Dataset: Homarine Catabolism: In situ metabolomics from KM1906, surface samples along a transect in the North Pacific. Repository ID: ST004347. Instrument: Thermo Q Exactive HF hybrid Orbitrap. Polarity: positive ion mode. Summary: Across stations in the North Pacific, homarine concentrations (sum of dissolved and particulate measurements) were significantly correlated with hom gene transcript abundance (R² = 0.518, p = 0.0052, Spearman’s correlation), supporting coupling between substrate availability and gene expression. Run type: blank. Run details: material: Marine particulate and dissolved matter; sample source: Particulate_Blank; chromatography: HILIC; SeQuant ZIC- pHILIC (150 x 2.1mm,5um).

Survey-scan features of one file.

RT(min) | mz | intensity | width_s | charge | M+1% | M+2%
0.09 | 210.058 | 4.0e5 | 9 | - | - | -
0.09 | 77.039 | 3.8e5 | 6 | - | - | -
0.09 | 90.526 | 3.0e5 | 3 | - | - | -
0.09 | 73.532 | 3.0e5 | 3 | - | - | -
0.09 | 101.071 | 2.7e5 | 3 | - | - | -
0.09 | 122.097 | 2.7e5 | 3 | - | - | -
0.09 | 159.065 | 2.7e5 | 4 | - | - | -
0.09 | 91.543 | 2.1e5 | 3 | - | - | -
0.11 | 74.097 | 7.5e7 | 5 | 1 | 4 | -
0.11 | 214.090 | 6.4e7 | 5 | 1 | 11 | 4
0.11 | 231.116 | 4.9e6 | 5 | 1 | 10 | 4
0.11 | 259.148 | 4.4e6 | 4 | 1 | 10 | -
0.11 | 118.065 | 4.2e6 | 9 | 1 | 9 | -
0.11 | 164.067 | 3.7e6 | 4 | 1 | 3 | 14
0.11 | 141.000 | 2.3e6 | 5 | 1 | 3 | 4
0.11 | 102.128 | 1.7e6 | 4 | 1 | 3 | -
0.11 | 139.018 | 1.5e6 | 4 | - | - | -
0.11 | 318.112 | 1.2e6 | 4 | - | - | -
0.11 | 122.007 | 4.8e5 | 4 | - | - | -
0.11 | 165.067 | 3.7e5 | 4 | - | - | -
0.11 | 102.034 | 2.4e5 | 4 | - | - | -
0.11 | 334.090 | 2.0e5 | 4 | - | - | -
0.12 | 89.108 | 5.5e5 | 5 | - | - | -
0.12 | 124.087 | 2.9e5 | 4 | - | - | -
0.14 | 93.022 | 4.0e5 | 14 | - | - | -
0.14 | 383.400 | 3.6e5 | 6 | 1 | 32 | -
0.15 | 194.085 | 5.4e5 | 71 | - | - | -
0.15 | 520.356 | 2.5e5 | 14 | 1 | 35 | -
0.17 | 324.077 | 1.3e6 | 13 | 1 | 6 | -
0.17 | 339.264 | 4.6e5 | 134 | 1 | 22 | -
0.17 | 369.135 | 3.0e5 | 13 | - | - | -
0.17 | 363.088 | 2.0e5 | 11 | - | - | -
0.22 | 131.118 | 7.1e5 | 33 | - | - | -
0.30 | 309.041 | 6.8e5 | 91 | - | - | -
0.36 | 125.071 | 2.2e5 | 10 | - | - | -
0.42 | 89.108 | 2.9e5 | 65 | - | - | -
0.44 | 341.104 | 1.3e6 | 91 | - | - | -
0.46 | 296.046 | 9.5e6 | 91 | 1 | 4 | -
0.46 | 269.035 | 1.0e6 | 91 | - | - | -
0.46 | 98.097 | 2.9e5 | 42 | - | - | -
0.67 | 125.071 | 2.5e5 | 58 | - | - | -
1.17 | 70.066 | 2.9e5 | 51 | - | - | -
1.49 | 125.071 | 2.2e5 | 12 | - | - | -
1.50 | 299.162 | 3.6e5 | 6 | 1 | 16 | -
1.55 | 87.092 | 3.6e5 | 56 | - | - | -
1.61 | 98.985 | 8.3e5 | 6 | - | - | -
1.61 | 211.109 | 4.1e5 | 6 | 1 | 8 | -
1.61 | 140.011 | 2.2e5 | 7 | - | - | -
1.66 | 259.148 | 3.3e5 | 13 | - | - | -
1.67 | 158.154 | 2.7e5 | 12 | 1 | 10 | -
1.70 | 228.196 | 2.3e5 | 532 | - | - | -
1.73 | 163.133 | 3.1e6 | 7 | 1 | 8 | -
1.73 | 180.159 | 5.1e5 | 7 | 1 | 8 | -
1.73 | 96.081 | 4.2e5 | 188 | - | - | -
1.73 | 107.071 | 4.0e5 | 7 | - | - | -
1.76 | 520.333 | 5.2e5 | 11 | - | - | -
1.80 | 183.102 | 2.1e5 | 9 | - | - | -
1.81 | 476.307 | 1.4e6 | 10 | 1 | 24 | 5
1.81 | 198.185 | 1.2e6 | 12 | 1 | 13 | -
1.81 | 397.912 | 8.6e5 | 7 | - | - | -
1.81 | 171.149 | 3.8e5 | 20 | 1 | 10 | -
1.81 | 196.170 | 3.0e5 | 10 | 1 | 10 | -
1.81 | 106.905 | 2.3e5 | 6 | - | - | -
1.81 | 125.071 | 2.1e5 | 14 | - | - | -
1.83 | 432.281 | 2.6e6 | 10 | 1 | 21 | 4
1.83 | 188.958 | 1.2e6 | 6 | 1 | 4 | 83
1.83 | 399.911 | 7.4e5 | 7 | - | - | -
1.83 | 172.133 | 5.1e5 | 15 | 1 | 11 | -
1.83 | 147.931 | 4.5e5 | 6 | - | - | -
1.83 | 149.931 | 4.4e5 | 6 | - | - | -
1.83 | 442.970 | 2.3e5 | 7 | - | - | -
1.83 | 109.102 | 2.2e5 | 19 | - | - | -
1.84 | 226.180 | 1.7e6 | 8 | 1 | 14 | -
1.84 | 244.191 | 1.4e6 | 8 | 1 | 13 | -
1.84 | 289.249 | 8.0e5 | 7 | 1 | 16 | -
1.86 | 184.170 | 4.0e5 | 26 | - | - | -
1.88 | 388.254 | 3.8e6 | 10 | 1 | 19 | 3
1.88 | 135.102 | 3.8e5 | 8 | - | - | -
1.88 | 371.228 | 2.2e5 | 8 | - | - | -
1.89 | 215.978 | 2.3e5 | 8 | - | - | -
1.91 | 190.032 | 3.3e5 | 8 | 1 | 10 | -
1.92 | 344.228 | 4.7e6 | 8 | 1 | 14 | 2
1.94 | 327.201 | 6.5e5 | 8 | 1 | 13 | -
1.97 | 300.202 | 3.5e6 | 7 | 1 | 14 | 7
1.97 | 283.175 | 1.7e6 | 7 | 1 | 13 | -
1.97 | 212.165 | 4.5e5 | 9 | 1 | 14 | -
1.97 | 275.233 | 2.1e5 | 7 | 1 | 13 | -
1.98 | 230.175 | 3.0e5 | 8 | 1 | 13 | -
2.03 | 174.149 | 2.4e5 | 7 | - | - | -
2.05 | 301.115 | 2.1e5 | 10 | - | - | -
2.05 | 156.138 | 2.0e5 | 50 | - | - | -
2.06 | 239.149 | 4.6e6 | 7 | 1 | 11 | 3
2.06 | 256.176 | 1.7e6 | 7 | 1 | 12 | -
2.06 | 284.207 | 2.1e5 | 7 | - | - | -
2.09 | 100.076 | 5.4e5 | 29 | 1 | 5 | -
2.09 | 307.118 | 4.2e5 | 8 | 1 | 18 | -
2.12 | 453.344 | 2.8e5 | 14 | 1 | 25 | -
2.12 | 135.102 | 2.2e5 | 8 | - | - | -
2.15 | 114.092 | 3.5e6 | 8 | 1 | 7 | -
2.15 | 160.133 | 2.7e5 | 7 | - | - | -
2.17 | 195.123 | 4.7e6 | 7 | 1 | 9 | 1
2.17 | 212.149 | 6.9e5 | 7 | 1 | 9 | -
2.19 | 198.149 | 3.8e5 | 7 | 1 | 13 | -
2.19 | 186.113 | 3.1e5 | 8 | 1 | 9 | -
2.19 | 240.181 | 2.5e5 | 7 | - | - | -
2.19 | 340.259 | 2.4e5 | 11 | 1 | 17 | -
2.19 | 226.144 | 2.3e5 | 11 | 1 | 12 | -
2.19 | 216.160 | 2.2e5 | 7 | - | - | -
2.22 | 402.234 | 2.9e5 | 7 | 1 | 18 | -
2.25 | 202.180 | 2.2e6 | 8 | 1 | 12 | -
2.29 | 227.175 | 2.4e6 | 6 | 1 | 14 | -
2.29 | 239.139 | 1.0e6 | 6 | 1 | 12 | -
2.29 | 284.197 | 6.3e5 | 10 | 1 | 15 | -
2.29 | 358.208 | 5.7e5 | 5 | 1 | 14 | -
2.29 | 245.138 | 3.1e5 | 4 | - | - | -
2.29 | 308.207 | 3.0e5 | 4 | - | - | -
2.29 | 232.154 | 2.7e5 | 5 | - | - | -
2.29 | 393.228 | 2.1e5 | 5 | - | - | -
2.31 | 151.097 | 7.9e6 | 4 | 1 | 7 | 1
2.31 | 168.123 | 3.1e6 | 4 | 1 | 8 | -
2.31 | 182.118 | 7.3e5 | 17 | 1 | 11 | -
2.31 | 89.060 | 6.8e5 | 4 | - | - | -
2.31 | 196.154 | 4.6e5 | 4 | - | - | -
2.31 | 130.086 | 4.2e5 | 5 | - | - | -
2.31 | 184.133 | 2.5e5 | 4 | - | - | -
2.31 | 133.086 | 2.4e5 | 4 | 1 | 14 | -
2.31 | 280.175 | 2.4e5 | 5 | - | - | -
2.31 | 680.370 | 2.1e5 | 5 | - | - | -
2.31 | 149.081 | 2.0e5 | 3 | - | - | -
2.32 | 247.167 | 2.3e6 | 6 | 1 | 12 | -
2.32 | 124.087 | 2.2e6 | 6 | 1 | 6 | -
2.32 | 314.181 | 5.8e5 | 4 | - | - | -
2.32 | 592.318 | 5.6e5 | 5 | 1 | 27 | -
2.32 | 284.149 | 4.1e5 | 5 | - | - | -
2.32 | 636.344 | 4.1e5 | 4 | 1 | 34 | -
2.32 | 135.097 | 2.9e5 | 7 | 1 | 14 | 19
2.32 | 200.128 | 2.2e5 | 24 | - | - | -
2.32 | 197.122 | 2.1e5 | 21 | - | - | -
2.34 | 548.292 | 4.1e5 | 6 | 1 | 24 | -
2.34 | 206.139 | 3.6e5 | 8 | 1 | 11 | -
2.36 | 86.061 | 3.1e5 | 97 | - | - | -
2.37 | 125.071 | 4.3e5 | 14 | - | - | -
2.37 | 62.061 | 3.4e5 | 259 | - | - | -
2.37 | 125.038 | 2.6e5 | 32 | - | - | -
2.37 | 124.041 | 2.3e5 | 15 | - | - | -
2.37 | 124.112 | 2.0e5 | 10 | - | - | -
2.39 | 170.118 | 7.1e5 | 11 | 1 | 9 | -
2.39 | 188.128 | 5.6e5 | 9 | 1 | 11 | -
2.39 | 233.186 | 4.8e5 | 9 | 1 | 10 | -
2.39 | 142.123 | 2.9e5 | 12 | 1 | 10 | -
2.40 | 94.046 | 6.2e5 | 317 | - | - | -
2.45 | 87.092 | 3.3e5 | 12 | - | - | -
2.50 | 353.936 | 2.3e5 | 261 | - | - | -
2.51 | 144.982 | 5.8e5 | 310 | - | - | -
2.51 | 146.980 | 2.6e5 | 32 | - | - | -
2.71 | 87.092 | 2.8e5 | 6 | - | - | -
2.76 | 97.040 | 3.0e5 | 18 | - | - | -
2.94 | 168.096 | 4.2e5 | 23 | - | - | -
3.02 | 132.102 | 3.6e5 | 28 | - | - | -
3.14 | 112.062 | 4.5e5 | 8 | - | - | -
3.14 | 95.061 | 2.3e5 | 11 | - | - | -
3.16 | 100.076 | 4.0e5 | 46 | 1 | 7 | -
3.16 | 70.066 | 3.4e5 | 104 | - | - | -
3.17 | 75.100 | 2.6e5 | 51 | - | - | -
3.20 | 139.123 | 3.5e5 | 133 | - | - | -
3.36 | 93.045 | 2.7e5 | 17 | - | - | -
3.37 | 188.128 | 3.3e5 | 27 | 1 | 11 | -
3.42 | 121.040 | 2.5e6 | 32 | - | - | -
3.42 | 233.186 | 2.9e5 | 25 | - | - | -
3.45 | 170.118 | 4.2e5 | 24 | 1 | 11 | -
3.45 | 142.123 | 2.1e5 | 28 | - | - | -
3.46 | 139.050 | 1.6e6 | 35 | 1 | 6 | -
3.46 | 93.045 | 3.1e5 | 16 | - | - | -
3.46 | 125.071 | 2.3e5 | 43 | - | - | -
3.52 | 153.074 | 7.1e5 | 19 | - | - | -
3.54 | 171.084 | 1.4e6 | 19 | - | - | -
3.63 | 132.102 | 4.5e5 | 61 | - | - | -
3.72 | 150.113 | 2.6e6 | 29 | 1 | 7 | -
3.78 | 181.127 | 1.2e6 | 14 | 1 | 9 | -
3.80 | 164.101 | 3.6e5 | 11 | 1 | 10 | -
3.91 | 60.045 | 2.2e5 | 258 | - | - | -
3.97 | 125.071 | 2.3e5 | 28 | - | - | -
3.98 | 100.076 | 2.6e5 | 26 | - | - | -
4.01 | 75.100 | 2.3e5 | 30 | - | - | -
4.11 | 72.081 | 4.4e5 | 51 | - | - | -
4.15 | 115.087 | 5.0e5 | 13 | 1 | 6 | -
4.18 | 265.004 | 5.1e5 | 446 | - | - | -
4.18 | 125.071 | 2.2e5 | 29 | - | - | -
4.32 | 132.102 | 3.3e5 | 23 | - | - | -
4.34 | 383.153 | 3.5e5 | 33 | 1 | 17 | 5
4.53 | 75.100 | 2.2e5 | 21 | - | - | -
4.64 | 273.089 | 1.0e6 | 26 | 1 | 12 | -
4.66 | 268.104 | 5.7e5 | 26 | - | - | -
4.67 | 112.062 | 2.4e5 | 15 | - | - | -
4.70 | 100.076 | 2.7e5 | 52 | - | - | -
4.76 | 72.082 | 3.9e5 | 11 | - | - | -
4.83 | 75.100 | 2.4e5 | 32 | - | - | -
4.84 | 136.062 | 4.5e5 | 18 | - | - | -
4.84 | 132.102 | 3.2e5 | 49 | - | - | -
4.90 | 181.102 | 2.0e5 | 34 | - | - | -
